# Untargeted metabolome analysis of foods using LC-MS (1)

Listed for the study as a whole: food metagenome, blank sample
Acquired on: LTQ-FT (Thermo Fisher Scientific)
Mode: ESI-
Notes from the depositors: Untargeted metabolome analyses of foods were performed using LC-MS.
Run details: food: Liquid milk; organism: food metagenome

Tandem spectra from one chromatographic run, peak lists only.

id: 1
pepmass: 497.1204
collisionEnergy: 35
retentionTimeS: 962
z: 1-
masses: [154.896, 436.837, 461.029, 401.324, 451.105, 429.208]
heights: [100.0, 12.4, 12.0, 7.1, 6.8, 5.3]

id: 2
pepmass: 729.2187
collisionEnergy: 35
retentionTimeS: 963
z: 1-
masses: [387.302, 632.457, 613.281]
heights: [100.0, 87.6, 56.5]

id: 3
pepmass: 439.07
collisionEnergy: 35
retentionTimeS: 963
masses: [161.056, 378.998, 421.094, 392.777, 178.936, 277.034, 333.296, 403.233, 393.409, 395.069]
heights: [100.0, 65.5, 42.0, 23.2, 20.1, 17.1, 13.9, 8.5, 8.0, 7.7]

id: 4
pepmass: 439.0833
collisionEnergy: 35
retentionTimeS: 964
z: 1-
masses: [160.989, 421.234, 379.104, 393.167, 395.275, 277.061, 323.187, 179.018, 332.978, 341.169]
heights: [100.0, 63.6, 32.6, 32.4, 28.9, 16.7, 13.0, 9.6, 9.3, 8.5]

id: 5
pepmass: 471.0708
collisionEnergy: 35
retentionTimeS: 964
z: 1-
masses: [424.876, 364.876, 387.157, 304.991, 244.852, 364.243]
heights: [100.0, 20.8, 11.9, 9.4, 6.7, 4.7]

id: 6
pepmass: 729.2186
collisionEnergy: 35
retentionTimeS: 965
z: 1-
masses: [693.057, 712.326, 388.863, 449.944, 386.191, 685.101, 601.243]
heights: [100.0, 70.4, 67.9, 46.5, 41.8, 29.9, 28.1]

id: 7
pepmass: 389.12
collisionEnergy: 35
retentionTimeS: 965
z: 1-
masses: [343.040, 161.025, 162.993, 341.036, 342.117, 162.131, 179.011]
heights: [100.0, 57.9, 42.5, 22.4, 22.3, 13.5, 10.5]

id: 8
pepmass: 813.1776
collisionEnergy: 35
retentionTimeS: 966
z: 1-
masses: [471.376, 753.022, 290.914, 470.278]
heights: [100.0, 20.3, 18.7, 16.4]

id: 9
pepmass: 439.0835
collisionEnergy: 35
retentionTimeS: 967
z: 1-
masses: [161.058, 394.994, 421.139, 178.853, 379.042, 277.101, 319.191, 263.074, 330.195, 331.806]
heights: [100.0, 40.8, 35.7, 31.4, 24.1, 13.0, 7.5, 5.5, 5.1, 4.8]

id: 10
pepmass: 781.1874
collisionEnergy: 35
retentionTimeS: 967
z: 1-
masses: [706.798, 439.141, 745.000, 624.582, 707.633, 737.472, 625.316, 538.646]
heights: [100.0, 39.3, 32.9, 30.3, 27.1, 24.4, 11.7, 6.3]

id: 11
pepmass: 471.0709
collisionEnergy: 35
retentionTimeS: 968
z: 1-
masses: [425.070, 364.895, 244.779, 387.145, 424.461, 305.012, 262.876]
heights: [100.0, 20.1, 11.5, 10.7, 10.2, 8.7, 5.2]

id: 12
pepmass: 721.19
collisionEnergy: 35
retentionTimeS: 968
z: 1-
masses: [378.124, 379.193, 397.055, 660.758, 674.741, 480.526, 559.107]
heights: [100.0, 60.4, 58.7, 47.8, 27.5, 26.6, 24.9]

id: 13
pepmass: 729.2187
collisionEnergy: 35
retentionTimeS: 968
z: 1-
masses: [633.083, 695.194, 422.359, 327.171, 551.010, 388.251]
heights: [100.0, 72.1, 44.3, 35.4, 24.9, 12.7]

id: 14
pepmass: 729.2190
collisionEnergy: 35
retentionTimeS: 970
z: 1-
masses: [443.282, 385.209, 711.175, 683.930, 669.262, 326.073, 450.976]
heights: [100.0, 77.4, 39.4, 35.9, 20.6, 19.6, 14.7]

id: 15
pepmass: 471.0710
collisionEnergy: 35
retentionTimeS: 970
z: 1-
masses: [425.054, 364.803, 244.835, 304.957, 424.366, 387.118, 346.877]
heights: [100.0, 28.3, 12.4, 8.9, 8.0, 7.6, 4.4]

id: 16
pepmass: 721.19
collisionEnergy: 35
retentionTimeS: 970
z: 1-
masses: [379.138, 540.673, 377.798, 376.946, 624.764, 315.389]
heights: [100.0, 17.2, 12.6, 10.2, 8.3, 7.0]

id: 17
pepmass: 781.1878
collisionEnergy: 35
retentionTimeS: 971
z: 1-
masses: [707.384]
heights: [100.0]

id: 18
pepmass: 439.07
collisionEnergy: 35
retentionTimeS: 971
masses: [379.141, 161.099, 395.167, 277.058, 179.106, 403.020, 421.203, 340.856, 332.937, 365.013]
heights: [100.0, 94.5, 76.0, 44.0, 41.1, 34.8, 34.0, 15.8, 13.1, 12.5]

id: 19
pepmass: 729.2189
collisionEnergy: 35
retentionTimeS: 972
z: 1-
masses: [385.061, 447.992, 387.195, 632.286, 388.106]
heights: [100.0, 90.6, 81.2, 52.8, 44.4]

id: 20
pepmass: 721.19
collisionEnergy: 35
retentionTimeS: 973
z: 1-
masses: [379.044, 342.034, 601.013, 674.825, 511.337, 360.831, 702.206, 462.514, 647.253, 559.374]
heights: [100.0, 38.2, 28.7, 24.4, 21.0, 20.6, 15.0, 12.4, 11.0, 9.4]

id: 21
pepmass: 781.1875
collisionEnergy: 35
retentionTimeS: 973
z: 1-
masses: [664.590, 439.113, 425.101, 572.888, 707.077]
heights: [100.0, 69.5, 40.6, 36.0, 21.4]

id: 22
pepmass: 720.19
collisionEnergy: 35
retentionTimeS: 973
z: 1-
masses: [376.954]
heights: [100.0]

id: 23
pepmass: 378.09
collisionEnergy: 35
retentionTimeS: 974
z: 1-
masses: [160.987, 161.995, 178.857, 262.769, 179.955, 263.902]
heights: [100.0, 44.1, 24.8, 14.6, 11.1, 5.0]

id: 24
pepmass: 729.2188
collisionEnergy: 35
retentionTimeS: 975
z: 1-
masses: [632.237, 670.509, 249.828]
heights: [100.0, 79.4, 21.7]

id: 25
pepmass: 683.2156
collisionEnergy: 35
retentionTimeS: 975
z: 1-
masses: [340.656, 502.431, 341.357, 545.184, 322.898, 637.248, 605.170, 623.082, 602.165, 503.110]
heights: [100.0, 88.8, 73.3, 46.7, 46.3, 43.1, 29.9, 20.7, 12.5, 9.9]

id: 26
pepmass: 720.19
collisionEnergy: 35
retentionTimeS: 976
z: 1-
masses: [684.437, 690.281, 463.341, 377.289, 378.339, 622.700, 222.824]
heights: [100.0, 82.3, 77.5, 34.6, 27.5, 18.2, 12.9]

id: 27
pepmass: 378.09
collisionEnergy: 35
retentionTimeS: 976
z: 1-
masses: [160.934, 162.090, 179.008, 180.056, 341.075, 263.835, 262.946, 142.973, 281.932, 342.103]
heights: [100.0, 67.3, 37.1, 23.9, 10.5, 10.2, 8.3, 5.8, 4.8, 4.6]

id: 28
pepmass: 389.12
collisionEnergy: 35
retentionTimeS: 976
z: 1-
masses: [342.910, 161.038, 163.060, 162.076, 340.988, 283.073, 181.138, 179.224]
heights: [100.0, 33.5, 24.7, 16.3, 10.0, 6.4, 5.7, 5.0]

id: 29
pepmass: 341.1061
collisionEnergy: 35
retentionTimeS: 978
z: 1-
masses: [160.951, 178.917]
heights: [100.0, 21.3]

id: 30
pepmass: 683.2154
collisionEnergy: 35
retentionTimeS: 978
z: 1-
masses: [341.008, 339.128, 623.162, 604.246, 637.328, 251.175]
heights: [100.0, 23.9, 17.8, 13.3, 6.6, 4.3]

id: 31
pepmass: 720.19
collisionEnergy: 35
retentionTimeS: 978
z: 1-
masses: [374.242, 377.763, 701.087, 623.781]
heights: [100.0, 80.5, 48.7, 45.9]

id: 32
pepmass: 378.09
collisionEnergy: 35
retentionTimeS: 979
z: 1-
masses: [160.909, 178.941, 161.965, 262.705, 341.085, 180.046, 142.927]
heights: [100.0, 37.1, 22.0, 7.3, 5.9, 5.8, 4.3]

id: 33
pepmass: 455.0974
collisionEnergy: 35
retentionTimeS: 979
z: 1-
masses: [409.076, 348.805, 365.113, 228.929, 173.006, 334.092]
heights: [100.0, 19.8, 14.6, 9.5, 8.2, 4.8]

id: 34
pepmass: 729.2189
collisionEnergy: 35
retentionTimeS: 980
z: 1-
masses: [386.184, 669.231, 708.559, 608.163, 325.102, 631.441, 707.891, 684.923, 385.299, 608.957]
heights: [100.0, 82.4, 82.1, 67.9, 54.8, 34.8, 27.9, 21.6, 19.3, 17.5]

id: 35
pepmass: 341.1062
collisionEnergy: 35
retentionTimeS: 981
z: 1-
masses: [160.980, 178.961, 323.131, 142.941, 170.999]
heights: [100.0, 29.9, 10.8, 6.3, 4.2]

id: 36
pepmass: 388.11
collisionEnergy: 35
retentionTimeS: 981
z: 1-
masses: [342.047, 161.027, 162.017, 341.021, 281.925, 179.036, 262.261]
heights: [100.0, 71.9, 40.8, 40.5, 14.6, 5.4, 4.3]

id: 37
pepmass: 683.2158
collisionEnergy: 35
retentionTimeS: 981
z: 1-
masses: [341.112, 622.725, 520.507, 502.661]
heights: [100.0, 29.0, 5.7, 4.6]

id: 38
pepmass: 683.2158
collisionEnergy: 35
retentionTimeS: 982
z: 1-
masses: [340.776, 341.921, 581.863, 548.112, 586.256, 522.613, 623.989, 640.619, 463.365]
heights: [100.0, 48.3, 24.3, 24.3, 24.2, 23.3, 17.2, 11.9, 11.7]

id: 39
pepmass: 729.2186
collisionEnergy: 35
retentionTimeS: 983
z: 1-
masses: [385.154, 668.152, 264.869, 386.345, 326.159, 609.282, 325.077, 683.204]
heights: [100.0, 38.1, 27.7, 26.7, 21.8, 8.6, 4.9, 4.6]

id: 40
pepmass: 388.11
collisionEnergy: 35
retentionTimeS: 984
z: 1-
masses: [342.032, 161.030, 161.894, 340.782, 179.015, 341.398, 282.169, 281.300, 267.837]
heights: [100.0, 64.6, 26.7, 18.6, 14.0, 12.5, 12.0, 11.8, 6.5]

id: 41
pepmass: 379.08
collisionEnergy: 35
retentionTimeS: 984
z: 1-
masses: [161.002, 178.960, 162.023, 262.841, 179.959, 341.019, 143.018]
heights: [100.0, 41.8, 19.3, 10.7, 8.6, 5.8, 4.3]

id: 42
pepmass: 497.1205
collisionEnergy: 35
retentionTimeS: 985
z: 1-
masses: [155.001, 461.168]
heights: [100.0, 5.3]

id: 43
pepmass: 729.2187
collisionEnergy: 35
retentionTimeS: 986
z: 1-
masses: [386.411, 385.331, 668.883, 325.119, 609.375, 668.212, 308.927, 265.300, 569.567]
heights: [100.0, 92.8, 48.3, 42.2, 29.9, 20.0, 12.5, 11.5, 10.5]

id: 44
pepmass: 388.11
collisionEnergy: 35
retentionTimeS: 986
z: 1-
masses: [342.082, 160.948, 162.011, 341.190, 179.960]
heights: [100.0, 43.2, 30.8, 20.8, 10.2]

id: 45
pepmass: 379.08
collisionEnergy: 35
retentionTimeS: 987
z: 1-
masses: [160.949, 179.043, 161.971, 263.113, 341.109, 163.029, 142.955, 280.715]
heights: [100.0, 27.4, 11.3, 7.3, 6.9, 5.6, 5.0, 4.4]

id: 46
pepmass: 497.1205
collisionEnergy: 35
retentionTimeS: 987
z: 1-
masses: [154.895, 479.098, 461.038]
heights: [100.0, 6.3, 4.1]

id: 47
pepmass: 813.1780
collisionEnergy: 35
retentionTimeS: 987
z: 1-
masses: [470.901, 752.803]
heights: [100.0, 87.1]

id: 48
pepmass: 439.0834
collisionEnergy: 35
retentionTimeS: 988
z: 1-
masses: [379.177, 143.008, 161.005, 403.278, 421.289]
heights: [100.0, 93.9, 60.8, 50.1, 39.4]

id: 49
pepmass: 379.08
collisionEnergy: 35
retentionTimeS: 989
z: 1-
masses: [160.943, 179.017, 162.009, 341.019, 143.032, 180.044, 281.022]
heights: [100.0, 45.5, 19.4, 7.2, 6.0, 5.5, 4.6]

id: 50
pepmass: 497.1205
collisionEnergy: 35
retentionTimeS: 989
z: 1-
masses: [154.974, 461.044, 437.144]
heights: [100.0, 9.6, 4.3]

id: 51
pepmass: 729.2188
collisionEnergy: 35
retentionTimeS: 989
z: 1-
masses: [346.177, 694.969, 449.361, 569.052, 670.862, 387.241, 684.904]
heights: [100.0, 57.0, 35.1, 30.2, 17.8, 15.6, 11.5]

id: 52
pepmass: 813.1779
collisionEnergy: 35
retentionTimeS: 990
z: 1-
masses: [531.375, 470.198, 597.275, 728.193, 693.213, 471.202]
heights: [100.0, 65.8, 47.7, 46.1, 19.6, 15.5]

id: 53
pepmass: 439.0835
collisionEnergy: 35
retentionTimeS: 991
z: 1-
masses: [161.033, 421.162, 379.000, 392.981, 178.991, 395.064, 403.344, 392.307, 333.294, 323.179]
heights: [100.0, 87.9, 87.2, 59.0, 44.0, 28.3, 19.9, 14.7, 13.1, 9.0]

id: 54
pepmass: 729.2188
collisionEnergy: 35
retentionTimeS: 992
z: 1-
masses: [388.945, 695.186, 387.307]
heights: [100.0, 27.5, 21.5]

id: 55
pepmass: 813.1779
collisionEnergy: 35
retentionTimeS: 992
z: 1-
masses: [752.966, 769.663, 617.831]
heights: [100.0, 35.6, 25.2]

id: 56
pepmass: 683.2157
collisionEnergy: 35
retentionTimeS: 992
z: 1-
masses: [341.116, 623.852, 341.894, 586.220, 503.136, 638.252]
heights: [100.0, 73.8, 57.9, 49.6, 22.3, 19.8]

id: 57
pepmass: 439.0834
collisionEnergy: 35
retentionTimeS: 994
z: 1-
masses: [161.009, 421.123, 379.163, 395.209, 393.154, 332.894, 335.091, 319.096, 346.798, 277.260]
heights: [100.0, 71.3, 67.3, 42.2, 35.0, 27.9, 15.0, 11.0, 7.8, 5.8]

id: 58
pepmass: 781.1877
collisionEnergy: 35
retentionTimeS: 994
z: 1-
masses: [707.251, 625.228, 439.606]
heights: [100.0, 12.4, 9.6]

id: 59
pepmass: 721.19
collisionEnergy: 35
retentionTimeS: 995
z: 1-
masses: [379.179, 600.907, 377.382, 360.671, 378.268]
heights: [100.0, 96.1, 78.6, 70.2, 41.0]

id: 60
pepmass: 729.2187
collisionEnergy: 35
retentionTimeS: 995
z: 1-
masses: [671.284, 695.269, 633.259, 551.390]
heights: [100.0, 88.0, 76.5, 76.4]

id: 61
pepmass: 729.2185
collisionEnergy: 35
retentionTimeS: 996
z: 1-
masses: [387.054, 307.152, 669.331, 632.279, 712.680, 609.209, 385.808, 614.667, 706.742, 447.300]
heights: [100.0, 99.8, 98.3, 86.5, 57.5, 51.3, 35.4, 35.3, 35.3, 32.5]

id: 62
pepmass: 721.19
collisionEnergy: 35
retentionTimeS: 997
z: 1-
masses: [375.917, 379.055, 378.199, 690.916, 660.902, 601.329, 682.603, 481.024, 648.260, 675.270]
heights: [100.0, 76.4, 37.3, 35.8, 30.7, 30.4, 22.0, 20.3, 20.3, 18.7]

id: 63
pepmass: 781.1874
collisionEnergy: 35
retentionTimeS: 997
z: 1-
masses: [707.335, 625.021, 635.812, 600.880, 619.183]
heights: [100.0, 32.0, 13.7, 10.7, 6.1]

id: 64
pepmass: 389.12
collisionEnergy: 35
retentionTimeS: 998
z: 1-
masses: [343.050, 160.963, 163.011, 342.203, 161.943, 340.827]
heights: [100.0, 55.4, 27.5, 16.5, 15.4, 13.0]

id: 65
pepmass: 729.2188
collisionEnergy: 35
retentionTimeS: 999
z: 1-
masses: [387.174, 387.928, 632.186, 669.767, 384.975, 638.748]
heights: [100.0, 94.3, 33.2, 14.1, 12.4, 9.2]

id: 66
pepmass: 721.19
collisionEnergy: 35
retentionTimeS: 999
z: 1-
masses: [379.181, 601.218, 282.986, 684.777, 481.279, 677.324, 378.085]
heights: [100.0, 31.8, 29.6, 23.7, 22.3, 20.0, 15.6]

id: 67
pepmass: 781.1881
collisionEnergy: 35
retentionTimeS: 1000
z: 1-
masses: [707.722, 707.079, 583.130, 762.187, 625.211]
heights: [100.0, 42.7, 24.3, 23.6, 10.3]

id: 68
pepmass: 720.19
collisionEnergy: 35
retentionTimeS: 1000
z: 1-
masses: [608.407]
heights: [100.0]

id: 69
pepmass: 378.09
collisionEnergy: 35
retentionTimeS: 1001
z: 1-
masses: [160.929, 178.943, 162.011, 340.874, 180.116, 142.921, 262.708, 342.019]
heights: [100.0, 25.7, 22.8, 10.3, 7.9, 7.7, 5.6, 4.3]

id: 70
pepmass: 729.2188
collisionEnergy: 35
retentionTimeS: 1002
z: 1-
masses: [610.194, 569.917, 387.784, 340.280, 670.452, 265.097, 247.948]
heights: [100.0, 82.8, 73.4, 20.5, 19.3, 16.1, 14.5]

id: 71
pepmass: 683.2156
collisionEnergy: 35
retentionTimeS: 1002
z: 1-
masses: [340.671, 341.277, 623.015, 503.128, 305.141]
heights: [100.0, 92.1, 46.2, 34.9, 16.7]

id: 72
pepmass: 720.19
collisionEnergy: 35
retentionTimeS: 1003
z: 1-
masses: [589.044, 674.126, 491.939, 463.222]
heights: [100.0, 67.3, 44.3, 16.2]

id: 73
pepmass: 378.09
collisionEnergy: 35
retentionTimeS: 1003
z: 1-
masses: [160.986, 178.917, 162.001, 179.988, 340.886, 142.966]
heights: [100.0, 32.9, 30.0, 12.7, 12.1, 7.0]

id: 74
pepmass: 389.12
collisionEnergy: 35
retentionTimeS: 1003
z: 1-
masses: [342.958, 160.981, 162.983, 341.036, 342.044, 161.966, 181.106]
heights: [100.0, 51.3, 27.4, 21.4, 17.9, 11.9, 5.0]

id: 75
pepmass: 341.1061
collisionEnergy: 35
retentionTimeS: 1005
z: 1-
masses: [160.928, 178.888, 323.014, 294.988]
heights: [100.0, 17.3, 15.6, 9.5]

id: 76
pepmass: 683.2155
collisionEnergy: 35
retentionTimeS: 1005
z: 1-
masses: [341.112, 502.812, 340.266, 665.593, 281.255, 666.228]
heights: [100.0, 25.7, 24.0, 9.5, 4.6, 4.5]

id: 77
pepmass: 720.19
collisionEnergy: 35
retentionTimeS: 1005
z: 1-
masses: [673.666, 463.202]
heights: [100.0, 34.4]

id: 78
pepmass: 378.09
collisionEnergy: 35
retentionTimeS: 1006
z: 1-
masses: [160.934, 178.941, 162.025, 180.031, 341.023, 262.714, 143.013]
heights: [100.0, 46.0, 31.8, 13.0, 9.2, 8.8, 7.4]

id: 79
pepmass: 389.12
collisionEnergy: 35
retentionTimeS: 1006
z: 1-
masses: [342.960, 160.991, 163.057, 341.058, 162.008, 342.276, 179.016, 263.962, 325.320]
heights: [100.0, 56.3, 28.8, 18.9, 16.0, 14.4, 7.5, 4.9, 4.1]

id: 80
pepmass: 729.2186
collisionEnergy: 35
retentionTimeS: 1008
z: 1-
masses: [386.018, 385.256, 387.450, 669.086, 251.131, 445.980, 553.356, 507.063]
heights: [100.0, 96.0, 73.3, 45.6, 35.7, 20.6, 17.4, 14.3]

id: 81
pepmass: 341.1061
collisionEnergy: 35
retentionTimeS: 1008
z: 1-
masses: [161.062, 179.112, 100.893, 323.046, 142.949]
heights: [100.0, 38.0, 8.3, 4.8, 4.5]

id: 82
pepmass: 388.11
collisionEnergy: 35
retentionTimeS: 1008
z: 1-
masses: [342.008, 161.057, 161.962, 340.894, 178.977, 179.999, 340.192]
heights: [100.0, 37.4, 31.2, 16.1, 12.5, 5.7, 4.8]

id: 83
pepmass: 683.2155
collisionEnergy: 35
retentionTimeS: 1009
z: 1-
masses: [340.855, 280.806, 502.810, 604.908]
heights: [100.0, 10.7, 10.0, 8.2]

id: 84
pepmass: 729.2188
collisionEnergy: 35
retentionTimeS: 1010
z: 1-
masses: [385.117, 386.980, 385.957, 682.278, 669.135, 280.694]
heights: [100.0, 69.2, 22.7, 14.5, 7.7, 6.3]

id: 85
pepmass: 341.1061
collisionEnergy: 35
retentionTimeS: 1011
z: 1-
masses: [160.949, 178.805, 295.179, 189.159, 263.051]
heights: [100.0, 17.7, 9.8, 5.6, 5.0]

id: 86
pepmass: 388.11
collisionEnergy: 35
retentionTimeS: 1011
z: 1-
masses: [342.070, 160.919, 162.047, 343.872, 178.913, 324.302]
heights: [100.0, 67.1, 65.1, 11.0, 6.3, 4.6]

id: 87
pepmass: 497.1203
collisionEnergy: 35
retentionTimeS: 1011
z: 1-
masses: [154.985]
heights: [100.0]

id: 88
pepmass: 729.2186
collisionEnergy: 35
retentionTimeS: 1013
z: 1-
masses: [386.166, 446.229, 708.150, 387.046, 669.043, 384.901, 365.325, 682.793, 326.199, 668.203]
heights: [100.0, 57.2, 48.6, 41.9, 39.1, 37.3, 32.8, 16.9, 11.3, 10.3]

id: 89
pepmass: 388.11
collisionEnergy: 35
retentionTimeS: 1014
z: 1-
masses: [342.065, 161.041, 340.953, 162.042, 179.010, 179.903, 264.068, 284.320]
heights: [100.0, 72.5, 70.0, 45.8, 10.3, 7.4, 7.1, 6.0]

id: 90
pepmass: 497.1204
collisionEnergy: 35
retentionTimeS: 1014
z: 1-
masses: [155.008]
heights: [100.0]

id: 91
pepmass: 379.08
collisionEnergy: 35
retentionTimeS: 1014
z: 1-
masses: [160.969, 179.042, 162.016, 142.985, 341.105, 180.044]
heights: [100.0, 33.0, 15.6, 6.0, 5.3, 5.2]

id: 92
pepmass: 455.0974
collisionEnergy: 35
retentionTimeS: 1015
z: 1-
masses: [409.051, 348.935, 228.948, 289.094, 246.874, 383.341]
heights: [100.0, 21.2, 18.3, 9.8, 4.7, 4.7]

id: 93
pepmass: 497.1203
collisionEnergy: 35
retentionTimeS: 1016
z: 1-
masses: [154.994, 436.914]
heights: [100.0, 4.5]

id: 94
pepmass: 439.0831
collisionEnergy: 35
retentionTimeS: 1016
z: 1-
masses: [160.943, 393.069, 379.154, 395.122, 421.123, 333.045, 349.184, 179.069, 354.822]
heights: [100.0, 81.5, 62.4, 38.9, 28.3, 20.4, 11.7, 9.9, 7.5]

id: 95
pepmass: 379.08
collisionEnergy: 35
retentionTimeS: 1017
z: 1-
masses: [161.038, 178.916, 162.058, 262.787, 143.015, 162.978, 340.965, 179.919]
heights: [100.0, 41.4, 19.6, 7.8, 6.4, 5.9, 5.2, 4.4]

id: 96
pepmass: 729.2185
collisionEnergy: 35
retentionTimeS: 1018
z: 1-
masses: [388.956, 309.075]
heights: [100.0, 93.4]

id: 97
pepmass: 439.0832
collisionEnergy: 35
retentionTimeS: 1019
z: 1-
masses: [161.005, 179.096, 421.204, 395.181, 319.100, 392.818, 379.012, 338.933, 277.038, 360.900]
heights: [100.0, 83.6, 75.4, 36.8, 19.8, 19.3, 19.3, 17.4, 17.2, 16.0]

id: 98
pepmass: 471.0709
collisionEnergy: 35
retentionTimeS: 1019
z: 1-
masses: [424.994, 364.751, 244.766, 387.011, 304.972, 262.835]
heights: [100.0, 24.8, 13.2, 11.6, 9.5, 5.3]

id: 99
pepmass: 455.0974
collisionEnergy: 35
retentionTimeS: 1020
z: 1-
masses: [409.058, 348.863, 229.016, 383.085, 246.982, 395.063]
heights: [100.0, 16.0, 6.4, 5.7, 5.6, 4.3]

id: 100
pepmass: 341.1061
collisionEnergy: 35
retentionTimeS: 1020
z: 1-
masses: [161.088, 162.097, 253.872, 238.971, 298.022, 209.927, 280.062, 323.391, 256.108, 165.984]
heights: [100.0, 91.3, 41.9, 38.6, 33.0, 28.8, 24.8, 22.0, 19.8, 15.1]

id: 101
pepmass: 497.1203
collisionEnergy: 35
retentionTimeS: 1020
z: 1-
masses: [155.013, 155.822, 317.002, 462.111, 480.176]
heights: [100.0, 37.8, 8.1, 5.6, 4.3]

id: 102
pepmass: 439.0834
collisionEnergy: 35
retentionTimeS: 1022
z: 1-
masses: [160.966, 395.196, 421.214, 379.052, 393.121, 179.084, 277.189, 142.981, 331.091, 333.241]
heights: [100.0, 85.5, 78.5, 54.7, 53.0, 50.7, 41.5, 25.6, 21.3, 19.6]

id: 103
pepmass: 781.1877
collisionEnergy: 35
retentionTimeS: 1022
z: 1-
masses: [549.084, 707.211, 762.033, 625.421]
heights: [100.0, 85.2, 69.5, 11.9]

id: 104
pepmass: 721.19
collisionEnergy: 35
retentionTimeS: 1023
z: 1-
masses: [379.285, 541.026, 703.106, 439.190, 532.607, 600.970, 559.435]
heights: [100.0, 55.8, 24.4, 16.0, 14.5, 10.8, 10.0]

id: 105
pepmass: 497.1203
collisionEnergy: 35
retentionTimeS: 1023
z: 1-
masses: [154.950, 156.014, 438.325, 452.059]
heights: [100.0, 61.8, 4.6, 4.4]

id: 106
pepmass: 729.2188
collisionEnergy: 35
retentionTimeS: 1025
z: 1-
masses: [387.288, 531.924, 711.536, 694.763, 384.930, 425.978, 669.192, 632.286]
heights: [100.0, 98.1, 62.9, 54.4, 53.0, 47.3, 41.9, 33.9]

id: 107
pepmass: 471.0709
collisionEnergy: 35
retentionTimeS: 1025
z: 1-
masses: [425.005, 364.881, 304.950, 386.997, 244.812, 364.187]
heights: [100.0, 21.5, 11.8, 10.5, 10.2, 4.9]

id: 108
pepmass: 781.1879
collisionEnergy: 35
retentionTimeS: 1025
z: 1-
masses: [438.988, 707.260, 498.714]
heights: [100.0, 65.8, 59.6]

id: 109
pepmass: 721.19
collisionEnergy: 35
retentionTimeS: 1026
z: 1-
masses: [379.109, 439.219, 703.062, 601.249, 420.327]
heights: [100.0, 41.3, 36.4, 18.8, 11.0]

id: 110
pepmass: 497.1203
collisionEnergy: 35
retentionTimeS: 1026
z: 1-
masses: [155.044, 155.964, 430.270, 393.891, 452.277]
heights: [100.0, 26.7, 10.4, 4.9, 4.1]

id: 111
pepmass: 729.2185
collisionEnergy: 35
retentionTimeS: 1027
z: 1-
masses: [385.221, 390.215, 387.087, 709.489, 446.224]
heights: [100.0, 43.4, 32.5, 24.7, 19.1]

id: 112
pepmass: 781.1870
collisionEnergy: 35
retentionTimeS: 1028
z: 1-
masses: [707.242, 438.848, 625.102]
heights: [100.0, 48.8, 21.4]

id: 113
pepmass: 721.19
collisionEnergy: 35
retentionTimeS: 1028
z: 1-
masses: [684.994, 247.765, 379.271, 619.460]
heights: [100.0, 83.1, 49.6, 49.5]

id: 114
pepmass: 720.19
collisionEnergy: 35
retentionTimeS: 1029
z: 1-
masses: [378.091, 463.254]
heights: [100.0, 17.2]

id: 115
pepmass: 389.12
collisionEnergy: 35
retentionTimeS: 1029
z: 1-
masses: [343.022, 160.920, 162.933, 341.008, 161.977, 181.053, 178.964]
heights: [100.0, 35.5, 18.3, 10.5, 8.9, 7.1, 4.8]

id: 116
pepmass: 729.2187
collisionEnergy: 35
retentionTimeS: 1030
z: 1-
masses: [558.469, 388.195, 619.411, 683.941, 609.900]
heights: [100.0, 34.0, 26.4, 15.1, 7.7]

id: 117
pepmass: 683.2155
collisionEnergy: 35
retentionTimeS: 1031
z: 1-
masses: [340.898, 623.116, 604.880, 637.185, 268.890, 502.811, 323.005, 521.509]
heights: [100.0, 33.2, 21.8, 16.1, 15.7, 6.6, 6.6, 6.5]

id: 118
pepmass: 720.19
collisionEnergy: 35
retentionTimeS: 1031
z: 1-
masses: [377.113, 540.115, 493.081, 656.075]
heights: [100.0, 66.8, 59.3, 39.2]
